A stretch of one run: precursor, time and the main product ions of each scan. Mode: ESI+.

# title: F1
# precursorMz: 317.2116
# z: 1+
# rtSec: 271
            peak_mz  relative abundance
           259.1695                 100
           213.1641                  63
           231.1382                  48
           177.0912                  33
           161.0599                  32
           175.0756                  23
           131.0858                  23
           173.1327                  20
           109.1016                  19
            81.0705                  19

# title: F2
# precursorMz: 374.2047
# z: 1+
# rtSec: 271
            peak_mz  relative abundance
           327.1958                 100
           328.1992                  48
           285.1851                  24
           267.1745                  10
           286.1885                   9

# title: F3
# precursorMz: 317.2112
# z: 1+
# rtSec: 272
            peak_mz  relative abundance
           259.1691                 100
           213.1637                  67
           231.1379                  50
           161.0596                  43
           177.0910                  33
           260.1725                  32
           131.0856                  27
           175.0753                  27
           109.1014                  25
           173.1325                  23

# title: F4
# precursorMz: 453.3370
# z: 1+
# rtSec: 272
            peak_mz  relative abundance
           201.1638                 100
           189.1637                  79
           119.0857                  69
           187.1481                  57
            95.0859                  57
           121.1013                  56
           107.0857                  55
           430.1670                  49
           159.1168                  45
           145.1011                  44

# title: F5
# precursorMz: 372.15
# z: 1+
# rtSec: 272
            peak_mz  relative abundance
           151.0756                 100
           327.1958                  25
           131.0494                  21
           135.0443                  17
           152.0789                  14
           161.0600                  12
           285.1851                   5

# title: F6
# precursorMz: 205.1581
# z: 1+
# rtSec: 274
            peak_mz  relative abundance
           205.1581                 100
           145.1008                  70
           175.1477                  67
           187.1476                  52
           123.1167                  52
           105.0699                  48
           121.1011                  46
            81.0702                  44
           107.0856                  42
            95.0857                  42

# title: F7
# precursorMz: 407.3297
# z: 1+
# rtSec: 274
            peak_mz  relative abundance
           187.1481                 100
            95.0860                  49
           121.1014                  42
           107.0859                  40
           145.1012                  39
           119.0857                  39
           213.1638                  36
           109.1015                  34
           133.1012                  32
           173.1326                  30

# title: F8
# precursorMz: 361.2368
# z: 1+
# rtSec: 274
            peak_mz  relative abundance
           361.2367                 100
           283.2051                  32
           199.1481                  31
           177.1272                  28
           121.1014                  25
           107.0858                  22
           119.0860                  20
           147.1167                  20
           149.0959                  17
           227.1430                  16

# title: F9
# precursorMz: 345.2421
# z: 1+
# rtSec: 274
            peak_mz  relative abundance
           201.1636                 100
           147.1166                  43
           285.2209                  41
           177.1275                  30
           121.1013                  28
           109.1014                  28
           133.1013                  27
           159.1168                  25
           187.1482                  25
           107.0858                  24

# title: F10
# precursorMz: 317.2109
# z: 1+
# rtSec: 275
            peak_mz  relative abundance
           259.1695                 100
           213.1640                  61
           231.1379                  54
           161.0598                  31
           177.0913                  30
            99.0810                  21
           173.1330                  21
           317.2122                  20
           175.0753                  20
           131.0855                  19

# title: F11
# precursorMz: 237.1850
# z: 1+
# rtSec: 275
            peak_mz  relative abundance
            71.0498                 100
           149.1326                  48
           147.1169                  39
            89.0603                  35
            93.0703                  20
           107.0860                  19
           121.1015                  18
           127.1120                  18
           213.9231                  18
           183.9127                  16

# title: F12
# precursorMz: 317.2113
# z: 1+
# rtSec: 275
            peak_mz  relative abundance
           259.1691                 100
           213.1637                  61
           231.1379                  49
           161.0597                  34
           177.0911                  33
           260.1725                  30
           317.2110                  25
           175.0754                  23
           109.1014                  23
           131.0856                  23

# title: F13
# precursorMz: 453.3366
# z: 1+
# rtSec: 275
            peak_mz  relative abundance
           201.1636                 100
            95.0859                  93
           119.0859                  84
           107.0858                  80
           189.1636                  77
           121.1014                  72
           187.1480                  70
           133.1013                  63
           159.1170                  62
           109.1016                  57

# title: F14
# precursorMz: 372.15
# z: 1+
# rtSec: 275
            peak_mz  relative abundance
           151.0754                 100
           131.0493                  19
           135.0441                  17
           152.0787                  14
           161.0597                  11

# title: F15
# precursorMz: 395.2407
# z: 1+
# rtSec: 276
            peak_mz  relative abundance
            98.0968                 100
           311.1170                  56
           182.1539                  18
           195.0992                  13
           395.2415                   7
           335.2191                   5

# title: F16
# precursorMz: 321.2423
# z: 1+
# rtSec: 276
            peak_mz  relative abundance
            57.0706                 100
           133.1012                  86
           121.1013                  82
           163.1118                  78
            97.1016                  78
           109.1015                  73
           119.0857                  68
           173.1326                  61
           135.1168                  57
           107.0860                  55

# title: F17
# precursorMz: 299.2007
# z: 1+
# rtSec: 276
            peak_mz  relative abundance
           135.0805                 100
           187.1119                  13
           201.1275                  12
           299.2008                  11
            83.0861                   8
            69.0706                   5
           136.0835                   5
           175.1115                   5
           161.0956                   4

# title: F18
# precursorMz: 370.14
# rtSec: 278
            peak_mz  relative abundance
           151.0753                 100
           131.0492                  16
           135.0441                  15
           161.0596                  10
           189.0909                   5

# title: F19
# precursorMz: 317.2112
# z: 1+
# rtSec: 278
            peak_mz  relative abundance
           259.1690                 100
           213.1636                  55
           231.1381                  39
           161.0595                  29
           177.0910                  27
           317.2104                  27
           173.1322                  25
            64.0758                  22
           109.1014                  21
            81.0703                  20

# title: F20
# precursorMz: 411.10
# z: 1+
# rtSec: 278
            peak_mz  relative abundance
           395.0760                 100
           396.0792                  41
           380.0519                  21
           365.0657                  10
           381.0547                   7
           380.0909                   6

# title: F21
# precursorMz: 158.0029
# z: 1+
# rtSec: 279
            peak_mz  relative abundance
           125.0026                 100
           106.9922                 100
            97.0080                  30
           115.9643                  24
            78.9975                  19
           128.9509                  14
            55.9351                  11
            74.9381                   9
           117.9597                   8
           135.9453                   7

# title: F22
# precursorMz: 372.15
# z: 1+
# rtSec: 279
            peak_mz  relative abundance
           151.0753                 100
           131.0492                  20
           135.0441                  16
           152.0786                  15
           161.0596                  12

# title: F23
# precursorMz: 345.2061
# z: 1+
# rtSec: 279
            peak_mz  relative abundance
           233.0807                 100
           275.1275                  43
           166.0987                  24
           137.0596                  24
           201.0544                  23
           303.1588                  20
           345.2054                  19
           138.0675                  18
           123.0441                  16
           165.0909                  13

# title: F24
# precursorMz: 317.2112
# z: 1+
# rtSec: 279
            peak_mz  relative abundance
           259.1690                 100
           109.1014                  68
           213.1636                  67
           231.1378                  51
            83.0860                  48
            95.0859                  41
           161.0596                  41
           177.0910                  40
           107.0858                  35
           133.1012                  33

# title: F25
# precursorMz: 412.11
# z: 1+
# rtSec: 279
            peak_mz  relative abundance
           396.0791                 100
           397.0817                  37
           365.0652                  30
           380.0895                  23
           381.0552                  19
           366.0686                  12
           381.0938                   9
           351.0853                   7
           382.0563                   6
           395.0764                   5

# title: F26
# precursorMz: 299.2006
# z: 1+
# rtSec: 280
            peak_mz  relative abundance
           299.2003                 100
           187.0753                  76
           271.1692                  70
           143.0855                  40
            83.0860                  39
           175.0753                  38
           201.0910                  35
           215.1067                  34
           243.1378                  33
           131.0855                  28

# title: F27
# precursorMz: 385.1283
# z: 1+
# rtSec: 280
            peak_mz  relative abundance
           165.0546                 100
           131.0493                  37
           135.0441                  26
           161.0597                  19
           173.0598                   6
           166.0604                   4
           291.1011                   4

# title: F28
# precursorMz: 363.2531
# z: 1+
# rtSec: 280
            peak_mz  relative abundance
           151.1117                 100
           147.1168                  87
           119.0858                  22
           133.1012                  18
           121.1014                  18
           105.0702                  17
           107.0859                  15
           137.0962                  14
           135.1170                  13
           201.1642                  12

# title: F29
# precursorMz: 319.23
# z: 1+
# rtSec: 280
            peak_mz  relative abundance
           109.1014                 100
            83.0860                  98
           260.1728                  91
           119.0857                  77
            55.0549                  68
           214.1671                  65
           121.1013                  62
           232.1409                  62
            95.0860                  60
           300.2035                  56

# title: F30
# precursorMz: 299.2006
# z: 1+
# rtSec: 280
            peak_mz  relative abundance
           187.0753                 100
           299.2003                  89
           271.1691                  77
            83.0860                  53
           143.0855                  49
           175.0752                  45
           201.0909                  44
           131.0856                  39
           215.1066                  39
           243.1376                  35

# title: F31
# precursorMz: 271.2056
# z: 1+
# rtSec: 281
            peak_mz  relative abundance
           271.2056                 100
           213.1635                  73
            95.0859                  71
           145.1011                  68
           159.1167                  62
           109.1013                  60
           119.0856                  57
           107.0859                  52
            81.0704                  49
           105.0702                  49

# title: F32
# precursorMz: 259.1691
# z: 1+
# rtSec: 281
            peak_mz  relative abundance
           161.0596                 100
           117.0700                  79
           213.1637                  58
           131.0855                  55
           231.1377                  44
           259.1691                  41
           175.0753                  28
            95.0859                  24
           145.1012                  23
           171.1166                  20

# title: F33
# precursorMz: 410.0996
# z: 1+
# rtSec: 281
            peak_mz  relative abundance
           395.0760                 100
           380.0512                  17
           396.0797                  11

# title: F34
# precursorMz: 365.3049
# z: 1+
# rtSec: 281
            peak_mz  relative abundance
            95.0859                 100
            81.0704                  97
            67.0549                  58
            93.0703                  56
           121.1013                  56
            97.1015                  51
            71.0861                  51
            57.0706                  48
           107.0859                  44
            83.0860                  44

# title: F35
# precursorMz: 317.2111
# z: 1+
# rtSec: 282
            peak_mz  relative abundance
           259.1690                 100
           109.1016                  69
           231.1384                  65
            83.0861                  57
           213.1640                  56
           161.0598                  52
           317.2113                  42
           299.2002                  41
           175.0757                  40
           131.0858                  37

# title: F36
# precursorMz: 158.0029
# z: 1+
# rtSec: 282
            peak_mz  relative abundance
           125.0026                 100
           106.9922                  95
            97.0080                  34
           115.9643                  26
            78.9976                  18
           128.9508                  12
            55.9351                  10
            74.9381                  10
           117.9597                   9
           135.9454                   8

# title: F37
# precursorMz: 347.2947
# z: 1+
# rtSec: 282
            peak_mz  relative abundance
            93.0703                 100
            95.0859                  92
            81.0704                  91
           121.1014                  83
           107.0858                  82
            67.0549                  68
           135.1169                  50
           347.2946                  44
            79.0548                  42
           109.1015                  42

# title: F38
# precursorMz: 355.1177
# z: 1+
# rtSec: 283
            peak_mz  relative abundance
           135.0442                 100
           131.0493                  17
           161.0598                  10
           261.0909                   7
           289.0861                   5

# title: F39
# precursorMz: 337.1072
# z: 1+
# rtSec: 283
            peak_mz  relative abundance
           131.0493                 100
           161.0598                  76
           135.0442                  49
           261.0910                  36
           289.0858                  35
           319.0965                  14
           337.1070                  12
           176.0469                  10
           231.0804                   9
           177.0547                   9

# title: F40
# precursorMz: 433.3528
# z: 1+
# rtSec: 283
            peak_mz  relative abundance
            95.0861                 100
            81.0706                  98
            57.0707                  76
            67.0550                  60
           121.1015                  55
           109.1017                  53
           107.0861                  43
            93.0704                  42
            83.0862                  37
           135.1170                  33

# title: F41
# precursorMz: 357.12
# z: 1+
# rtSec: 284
            peak_mz  relative abundance
           135.0441                 100
           136.0474                  72
           131.0493                  17
           132.0526                  14
           162.0630                   9
           161.0597                   9
           262.0941                   8
           137.0492                   8
           290.0888                   6

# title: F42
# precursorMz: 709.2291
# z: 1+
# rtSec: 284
            peak_mz  relative abundance
           135.0441                 100
           161.0598                  21
           131.0492                  15
           261.0907                  14
           289.0856                  13
           319.0950                   7
           337.1072                   5

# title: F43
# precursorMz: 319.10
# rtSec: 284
            peak_mz  relative abundance
           261.0908                 100
           231.0803                  54
           289.0857                  49
           203.0854                  26
           259.0751                  20
           319.0966                  11
           262.0941                   8
           261.1840                   8
           232.0837                   5
           290.0892                   5

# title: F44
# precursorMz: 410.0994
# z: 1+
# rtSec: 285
            peak_mz  relative abundance
           395.0759                 100
           380.0511                  20
           396.0790                  12

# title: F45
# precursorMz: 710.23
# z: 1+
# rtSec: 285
            peak_mz  relative abundance
           135.0440                 100
           161.0595                  19
           131.0490                  15
           136.0475                  11
           289.0854                  11
           261.0904                  11
           319.0963                   7
           337.1070                   7

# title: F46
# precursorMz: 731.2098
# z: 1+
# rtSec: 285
            peak_mz  relative abundance
           135.0441                 100
           377.0991                  77
           136.0469                  12
           161.0603                  11
           131.0494                  11
           289.0853                   9
           378.1019                   9
           163.0486                   6

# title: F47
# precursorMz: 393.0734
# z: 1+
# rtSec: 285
            peak_mz  relative abundance
           149.0229                 100
           135.0439                  25
           189.0919                  24
           165.9274                  23
           187.0397                  21

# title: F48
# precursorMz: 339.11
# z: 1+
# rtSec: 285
            peak_mz  relative abundance
           131.0492                 100
           132.0525                  84
           161.0596                  63
           162.0630                  62
           135.0440                  53
           262.0941                  51
           290.0890                  51
           136.0473                  34
           320.0996                  20
           232.0835                  14

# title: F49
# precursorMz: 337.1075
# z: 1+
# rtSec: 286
            peak_mz  relative abundance
           131.0492                 100
           161.0596                  80
           135.0441                  51
           261.0908                  38
           289.0856                  38
           319.0963                  15
           337.1065                  12
           176.0466                  10
           231.0799                  10
           177.0544                   9

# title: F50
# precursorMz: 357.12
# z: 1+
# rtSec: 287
            peak_mz  relative abundance
           135.0441                 100
           136.0474                  66
           131.0492                  16
           132.0526                  12
           262.0941                   8
           137.0491                   8
           161.0596                   8
           162.0629                   8
           290.0894                   6
            63.8938                   4

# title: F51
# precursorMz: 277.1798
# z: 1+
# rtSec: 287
            peak_mz  relative abundance
            97.0652                 100
           125.0598                  59
           151.1117                  50
           109.1014                  29
           164.1197                  21
            95.0859                  21
           107.0858                  17
           165.1272                  14
           203.1427                  14
           153.1272                  14

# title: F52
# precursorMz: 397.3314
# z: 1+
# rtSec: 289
            peak_mz  relative abundance
            95.0860                 100
            81.0705                  99
            71.0862                  57
           121.1014                  52
            67.0549                  51
            57.0706                  51
            93.0704                  49
           109.1015                  44
           107.0859                  43
           135.1169                  40

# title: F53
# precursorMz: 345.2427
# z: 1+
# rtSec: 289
            peak_mz  relative abundance
           201.1638                 100
           285.2211                  39
           109.1016                  35
           147.1168                  34
           267.2108                  27
           121.1014                  26
           145.1012                  26
           227.1796                  25
            95.0860                  24
           177.1273                  22

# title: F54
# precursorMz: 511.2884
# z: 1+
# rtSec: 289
            peak_mz  relative abundance
           451.2664                 100
           511.2813                  44
           311.1461                  25
           395.2418                  23
           391.2458                  22
           337.1621                  18
           452.2707                  17
           335.2190                  12
           117.0551                   8
           433.2556                   8

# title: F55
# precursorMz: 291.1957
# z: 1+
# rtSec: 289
            peak_mz  relative abundance
            57.0706                 100
            85.0653                  90
           137.0961                  27
           109.1014                  26
            67.0549                  25
           207.1380                  21
            95.0495                  21
            81.0704                  21
           291.1951                  19
            93.0702                  16

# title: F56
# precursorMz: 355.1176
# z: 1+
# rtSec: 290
            peak_mz  relative abundance
           135.0441                 100
           131.0492                  17
           161.0596                  11
           261.0914                   7
           289.0853                   4

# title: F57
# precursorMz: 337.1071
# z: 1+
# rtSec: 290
            peak_mz  relative abundance
           131.0492                 100
           161.0596                  76
           135.0441                  49
           261.0907                  36
           289.0857                  35
           319.0962                  14
           337.1066                  13
           231.0803                   9
           176.0467                   9
           177.0545                   9

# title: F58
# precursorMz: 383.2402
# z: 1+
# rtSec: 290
            peak_mz  relative abundance
           383.2405                 100
           309.1915                  15
           327.2008                  10
           135.0441                   5
           345.2126                   5
           279.1794                   4
           109.1015                   4
           107.0865                   2
           291.1794                   2
           175.1474                   2

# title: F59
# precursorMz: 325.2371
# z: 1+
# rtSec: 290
            peak_mz  relative abundance
            95.0860                 100
            81.0704                 100
            83.0861                  81
           109.1015                  74
           135.1169                  72
            69.0705                  71
           121.1014                  69
            67.0549                  58
            97.1016                  50
           149.1326                  45

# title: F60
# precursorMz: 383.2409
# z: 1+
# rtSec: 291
            peak_mz  relative abundance
           347.2010                 100
           383.2415                  70
           329.1909                  43
            63.9694                  28
           311.1806                  14
           309.1917                  13
           310.1925                  10
            63.9657                   8
           309.1624                   8
           114.0920                   4

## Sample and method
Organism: Euphorbiaceae
MS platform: Q-Exactive Plus
Preparation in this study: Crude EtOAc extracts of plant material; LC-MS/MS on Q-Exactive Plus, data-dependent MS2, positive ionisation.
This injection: extract: ethyl acetate; setting: New Caledonia; material: plant crude extract; method: Q-Exactive Plus, ddMS2, positive mode
Title: New Caledonian Euphorbiaceae part2
MassIVE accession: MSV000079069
